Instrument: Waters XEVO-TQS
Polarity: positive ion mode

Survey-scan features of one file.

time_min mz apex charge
7.92 150.849 4.6e6 -
7.94 393.153 6.1e6 -
7.94 98.911 6.1e6 -
7.94 214.695 5.6e6 -
7.94 630.751 5.3e6 -
7.94 109.094 4.8e6 -
7.94 630.815 4.7e6 -
7.95 58.563 1.9e7 -
7.95 371.447 5.7e6 -
7.95 120.941 5.2e6 -
7.95 91.097 5.0e6 -
7.95 414.859 4.9e6 -
7.95 454.492 4.6e6 -
7.97 98.975 6.6e6 -
7.97 174.991 6.3e6 -
7.97 229.807 5.5e6 -
7.97 429.201 5.3e6 -
7.99 317.405 5.4e6 -
7.99 121.070 5.3e6 -
7.99 118.828 4.7e6 -
7.99 85.141 4.6e6 -
8.00 59.395 1.2e7 -
8.00 810.009 7.6e6 -
8.00 284.941 6.6e6 -
8.00 285.261 5.6e6 -
8.00 630.878 4.8e6 -
8.02 119.148 6.3e6 -
8.02 118.956 5.5e6 -
8.02 316.957 5.2e6 -
8.02 94.684 5.2e6 -
8.02 317.277 5.2e6 -
8.02 319.006 4.9e6 -
8.04 324.833 6.2e6 -
8.04 316.893 6.0e6 -
8.04 215.015 5.8e6 -
8.04 124.848 5.4e6 -
8.04 229.871 5.1e6 -
8.04 355.248 5.1e6 -
8.04 675.886 5.1e6 -
8.04 301.205 4.6e6 -
8.05 498.413 6.5e6 -
8.05 218.793 4.8e6 -
8.07 181.523 7.6e6 -
8.07 325.537 6.1e6 -
8.07 429.009 6.0e6 -
8.07 138.617 5.4e6 -
8.07 371.575 5.4e6 -
8.09 125.296 6.0e6 -
8.10 181.075 1.3e7 -
8.10 181.011 1.3e7 -
8.10 180.691 7.9e6 -
8.10 80.914 6.1e6 -
8.10 180.627 4.8e6 -
8.12 181.139 1.2e7 -
8.12 180.883 1.0e7 -
8.12 180.819 1.0e7 -
8.12 285.133 8.0e6 -
8.12 285.197 7.2e6 -
8.12 459.294 7.1e6 -
8.12 121.198 6.0e6 -
8.12 285.069 5.9e6 -
8.12 219.049 5.8e6 -
8.12 177.297 5.8e6 -
8.12 268.100 5.7e6 -
8.12 429.201 5.5e6 -
8.14 181.331 1.5e7 -
8.14 181.267 1.5e7 -
8.14 180.755 1.2e7 -
8.14 181.395 1.0e7 -
8.14 180.947 1.0e7 -
8.14 181.459 9.0e6 -
8.14 108.901 7.1e6 -
8.14 370.743 6.5e6 -
8.14 458.909 6.3e6 -
8.14 241.206 5.9e6 -
8.14 230.576 5.5e6 -
8.14 498.477 4.6e6 -
8.15 181.203 1.2e7 -
8.15 121.134 6.0e6 -
8.15 121.262 5.9e6 -
8.15 454.043 5.9e6 -
8.15 71.180 5.8e6 -
8.15 70.987 5.7e6 -
8.15 151.233 5.1e6 -
8.15 459.486 4.9e6 -
8.17 454.299 6.4e6 -
8.17 88.664 5.7e6 -
8.17 675.886 5.3e6 -
8.17 392.897 5.2e6 -
8.19 393.025 7.1e6 -
8.19 355.056 6.8e6 -
8.19 82.900 6.3e6 -
8.19 81.042 6.0e6 -
8.19 277.385 5.9e6 -
8.19 230.384 5.9e6 -
8.20 454.492 6.6e6 -
8.20 317.277 6.2e6 -
8.20 176.913 6.1e6 -
8.20 498.157 6.0e6 -
8.20 71.051 5.5e6 -
8.20 106.916 5.2e6 -
8.22 95.324 7.6e6 -
8.22 167.435 6.1e6 -
8.22 68.938 6.0e6 -
8.24 166.794 7.5e6 -
8.24 219.113 7.3e6 -
8.24 241.078 6.2e6 -
8.25 277.449 8.8e6 -
8.25 219.241 7.6e6 -
8.25 120.941 6.7e6 -
8.25 454.364 6.3e6 -
8.25 454.556 6.3e6 -
8.25 427.600 5.9e6 -
8.27 70.859 6.6e6 -
8.27 393.281 6.5e6 -
8.27 268.228 6.3e6 -
8.27 83.156 6.3e6 -
8.29 162.824 7.3e6 -
8.29 107.044 6.5e6 -
8.29 279.626 6.5e6 -
8.29 267.972 6.0e6 -
8.29 97.246 5.9e6 -
8.30 153.154 1.0e7 -
8.30 316.957 7.1e6 -
8.30 94.748 6.7e6 -
8.30 317.405 6.7e6 -
8.30 393.153 6.4e6 -
8.30 630.943 6.2e6 -
8.30 121.134 6.1e6 -
8.32 437.653 7.9e6 -
8.32 166.730 7.7e6 -
8.32 278.538 7.4e6 -
8.32 284.877 6.5e6 -
8.32 214.951 6.4e6 -
8.32 83.028 6.4e6 -
8.32 454.171 6.1e6 -
8.34 393.089 7.2e6 -
8.34 454.107 6.7e6 -
8.34 279.562 6.5e6 -
8.34 631.007 6.1e6 -
8.34 221.163 6.0e6 -
8.35 459.358 1.3e7 -
8.35 95.260 7.7e6 -
8.37 459.101 1.4e7 -
8.37 459.486 1.3e7 -
8.37 475.940 1.0e7 -
8.37 454.235 8.2e6 -
8.37 177.169 7.3e6 -
8.37 454.427 6.4e6 -
8.37 80.786 6.1e6 -
8.39 459.165 1.4e7 -
8.39 458.973 1.2e7 -
8.39 476.453 1.2e7 -
8.39 476.196 1.1e7 -
8.39 476.389 1.1e7 -
8.39 476.325 1.1e7 -
8.39 476.004 1.0e7 -
8.39 153.282 9.2e6 -
8.39 476.517 8.3e6 -
8.39 436.820 7.0e6 -
8.39 267.972 6.7e6 -
8.40 459.422 1.2e7 -
8.40 176.785 1.0e7 -
8.40 177.297 9.2e6 -
8.40 459.678 8.4e6 -
8.40 166.859 8.1e6 -
8.40 176.913 8.1e6 -
8.40 475.812 8.1e6 -
8.40 454.299 7.6e6 -
8.40 230.320 7.2e6 -
8.40 69.002 6.6e6 -
8.42 476.260 1.0e7 -
8.42 276.745 8.8e6 -
8.42 476.581 7.5e6 -
8.42 480.934 7.4e6 -
8.42 125.168 6.7e6 -
8.44 459.230 1.6e7 -
8.44 459.550 1.2e7 -
8.44 152.642 8.6e6 -
8.44 58.499 8.4e6 -
8.44 475.876 8.3e6 -
8.44 88.600 8.3e6 -
8.44 240.693 7.0e6 -
8.45 459.294 1.5e7 -
8.45 458.909 1.5e7 -
8.45 459.037 1.4e7 -
8.45 476.132 1.2e7 -
8.45 459.614 1.0e7 -
8.45 458.781 8.9e6 -
8.45 221.034 8.8e6 -
8.45 121.134 7.9e6 -
8.45 147.070 7.0e6 -
8.45 82.964 6.8e6 -
8.47 481.447 8.1e6 -
8.47 221.098 7.5e6 -
8.49 481.511 7.8e6 -
8.50 675.886 8.1e6 -
8.50 68.874 7.0e6 -
8.52 284.301 8.3e6 -
8.52 153.346 8.0e6 -
8.52 285.133 7.5e6 -
8.52 631.071 7.4e6 -
8.52 285.325 7.4e6 -
8.52 284.237 7.3e6 -
8.54 437.588 9.2e6 -
8.54 97.053 9.1e6 -
8.54 498.477 7.5e6 -
8.56 88.984 1.2e7 -
8.56 481.383 1.0e7 -
8.56 88.664 9.5e6 -
8.56 458.845 9.5e6 -
8.56 285.261 9.0e6 -
8.56 132.597 8.7e6 -
8.56 108.966 7.7e6 -
8.57 284.429 9.4e6 -
8.57 177.233 7.7e6 -
8.59 177.105 1.1e7 -
8.59 631.007 9.5e6 -
8.59 83.156 8.8e6 -
8.59 202.976 8.4e6 -
8.61 481.062 1.1e7 -
8.61 283.981 8.1e6 -
8.62 429.073 1.3e7 -
8.62 437.140 1.2e7 -
8.62 397.315 1.2e7 -
8.62 481.190 1.0e7 -
8.62 153.026 1.0e7 -
8.62 630.943 9.7e6 -
8.62 97.118 9.5e6 -
8.62 750.214 8.7e6 -
8.62 319.134 8.2e6 -
8.64 437.396 1.2e7 -
8.64 284.877 1.1e7 -
8.64 466.785 1.0e7 -
8.64 437.524 1.0e7 -
8.64 481.126 1.0e7 -
8.64 152.770 1.0e7 -
8.64 176.913 1.0e7 -
8.64 268.420 8.0e6 -
8.66 437.076 1.2e7 -
8.66 89.240 1.1e7 -
8.66 437.012 1.1e7 -
8.66 481.255 1.1e7 -
8.66 397.379 9.1e6 -
8.67 221.227 1.1e7 -
8.67 153.090 1.1e7 -
8.67 749.958 1.0e7 -
8.67 423.182 9.4e6 -
8.67 370.679 8.6e6 -
8.69 152.834 1.1e7 -
8.69 397.443 1.1e7 -
8.69 285.005 9.4e6 -
8.71 317.405 1.2e7 -
8.71 396.931 1.2e7 -
8.71 467.169 1.1e7 -
8.71 397.251 1.1e7 -
8.71 204.577 1.0e7 -
8.71 441.750 1.0e7 -
8.71 480.998 8.9e6 -
8.72 429.457 1.4e7 -
8.72 428.881 1.3e7 -
8.72 397.187 1.2e7 -
8.72 316.893 1.1e7 -
8.72 240.693 1.0e7 -
8.72 284.557 9.8e6 -
8.72 285.389 9.4e6 -
8.72 315.164 9.3e6 -
8.74 427.024 1.8e7 -
8.74 426.960 1.7e7 -
8.74 467.041 1.3e7 -
8.74 89.048 1.2e7 -
8.74 466.913 1.1e7 -
8.74 317.469 1.0e7 -
8.74 319.198 1.0e7 -
8.74 134.967 9.6e6 -
8.74 406.919 9.6e6 -
8.74 443.159 9.2e6 -
8.74 392.897 9.1e6 -
8.76 467.361 1.2e7 -
8.76 88.792 1.0e7 -
8.76 176.977 9.9e6 -
8.77 325.473 1.9e7 -
8.77 120.749 1.2e7 -
8.77 324.321 1.2e7 -
8.77 88.856 1.1e7 -
8.77 393.153 1.1e7 -
8.77 316.829 1.1e7 -
8.77 393.345 1.1e7 -
8.77 392.961 1.0e7 -
8.79 162.632 1.4e7 -
8.79 437.204 1.2e7 -
8.79 316.957 1.1e7 -
8.79 202.976 9.9e6 -
8.81 393.089 1.4e7 -
8.81 317.021 1.3e7 -
8.81 397.123 1.3e7 -
8.81 466.977 1.2e7 -
8.81 467.233 1.2e7 -
8.81 240.629 1.2e7 -
8.81 152.898 1.1e7 -
8.81 83.220 1.1e7 -
8.81 445.080 1.1e7 -
8.81 436.948 1.0e7 -
8.81 153.282 1.0e7 -
8.81 177.169 9.9e6 -
8.82 325.025 2.2e7 -
8.82 426.896 1.7e7 -
8.82 120.813 1.4e7 -
8.82 364.532 1.4e7 -
8.82 107.108 1.2e7 -
8.82 71.244 1.1e7 -
8.82 393.025 1.1e7 -
8.82 152.770 1.1e7 -
8.82 467.425 1.1e7 -
8.82 443.223 1.1e7 -
8.82 407.495 1.0e7 -
8.84 429.009 1.4e7 -
8.84 215.335 1.3e7 -
8.84 426.704 1.3e7 -
8.84 437.332 1.2e7 -
8.84 284.877 1.2e7 -
8.84 279.498 1.1e7 -
8.84 152.962 1.1e7 -
8.84 397.059 1.1e7 -
8.84 749.958 1.1e7 -
8.84 354.992 9.9e6 -
8.86 467.105 1.4e7 -
8.86 285.133 1.3e7 -
8.86 317.277 1.3e7 -
8.86 285.069 1.2e7 -
8.86 406.855 1.1e7 -
8.87 407.047 1.3e7 -
8.87 181.331 1.2e7 -
8.87 110.823 1.2e7 -
8.87 153.026 1.2e7 -
8.87 428.817 1.1e7 -
8.87 629.918 1.0e7 -
8.89 70.795 1.4e7 -
8.89 407.303 1.2e7 -
8.89 284.045 1.2e7 -
8.89 397.379 1.2e7 -
8.89 284.365 1.2e7 -
8.89 392.833 1.2e7 -
8.89 57.090 1.2e7 -
8.89 429.521 1.1e7 -
8.89 146.750 1.1e7 -
8.91 427.088 2.1e7 -
8.91 324.897 2.0e7 -
8.91 181.075 1.1e7 -
8.91 220.778 1.1e7 -
8.91 406.919 1.0e7 -
8.91 396.931 1.0e7 -
8.91 174.159 1.0e7 -
8.92 324.961 2.1e7 -
8.92 284.173 1.5e7 -
8.92 268.548 1.3e7 -
8.92 317.213 1.3e7 -
8.92 111.207 1.3e7 -
8.92 324.449 1.3e7 -
8.92 437.268 1.3e7 -
8.92 365.621 1.3e7 -
8.92 174.927 1.2e7 -
8.92 317.341 1.2e7 -
8.92 429.393 1.2e7 -
8.92 285.389 1.2e7 -
8.92 423.310 1.1e7 -
8.92 204.577 1.1e7 -
8.92 106.916 1.1e7 -
8.92 165.193 1.0e7 -
8.94 325.409 2.3e7 -
8.94 285.261 1.3e7 -
8.94 423.246 1.3e7 -
8.94 324.065 1.2e7 -
8.94 88.984 1.2e7 -
8.94 181.139 1.1e7 -
8.94 284.429 1.1e7 -
8.94 220.970 1.1e7 -
8.96 427.344 2.0e7 -
8.96 427.536 1.6e7 -
8.96 441.622 1.5e7 -
8.96 123.247 1.3e7 -
8.96 319.006 1.3e7 -
8.96 427.664 1.2e7 -
8.96 324.705 1.2e7 -
8.96 283.916 1.0e7 -
8.96 631.071 9.9e6 -
8.97 371.063 1.9e7 -
8.97 371.511 1.7e7 -
8.97 750.022 1.2e7 -
8.97 240.950 1.1e7 -
8.99 317.085 1.3e7 -
9.01 139.001 1.5e7 -
9.01 268.484 1.3e7 -
9.01 162.632 1.2e7 -
9.02 122.927 1.1e7 -
9.02 89.240 1.1e7 -
9.04 324.833 1.9e7 -
9.06 371.319 1.9e7 -
9.06 324.769 1.7e7 -
9.06 215.335 1.4e7 -
